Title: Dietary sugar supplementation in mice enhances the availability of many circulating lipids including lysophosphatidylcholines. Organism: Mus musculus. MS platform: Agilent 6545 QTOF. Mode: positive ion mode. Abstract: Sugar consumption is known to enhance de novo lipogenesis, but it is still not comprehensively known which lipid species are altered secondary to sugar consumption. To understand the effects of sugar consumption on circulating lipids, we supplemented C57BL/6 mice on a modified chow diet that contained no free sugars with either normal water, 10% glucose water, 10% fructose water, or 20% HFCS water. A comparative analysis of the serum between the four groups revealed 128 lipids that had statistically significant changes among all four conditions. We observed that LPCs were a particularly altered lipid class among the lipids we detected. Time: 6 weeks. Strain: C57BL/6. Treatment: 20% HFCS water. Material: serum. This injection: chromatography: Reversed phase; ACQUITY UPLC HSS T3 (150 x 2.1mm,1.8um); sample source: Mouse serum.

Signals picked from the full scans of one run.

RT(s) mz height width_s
332 283.3 1.2e3 8
332 716.4 4.6e2 186
332 560.4 4.2e2 12
332 528.4 3.4e2 9
333 570.5 2.2e3 25
333 328.4 8.9e2 14
334 512.4 1.2e3 11
334 908.6 4.3e2 31
334 214.9 3.5e2 4
335 638.8 3.8e2 16
335 279.3 3.9e2 8
335 572.4 3.8e2 7
336 513.4 4.1e2 8
336 515.4 3.5e2 3
336 327.2 3.3e2 4
337 299.3 5.0e2 8
337 484.4 3.5e2 7
338 321.2 1.9e3 8
338 529.4 4.0e2 12
338 565.4 3.8e2 7
338 527.4 8.8e2 22
339 360.4 4.0e2 5
339 469.4 3.9e2 10
339 572.4 3.6e2 5
339 214.9 3.4e2 3
339 480.3 1.5e3 8
339 600.5 4.6e2 6
339 620.4 3.8e2 5
339 263.2 3.8e2 6
339 516.4 3.6e2 8
340 283.3 1.3e3 15
341 526.4 2.5e3 23
341 600.4 9.3e2 10
342 468.4 1.4e3 11
342 601.4 6.0e2 9
343 638.8 3.7e2 5
343 672.4 3.4e2 8
344 483.4 8.3e2 26
344 556.4 6.8e2 5
344 952.6 3.7e2 20
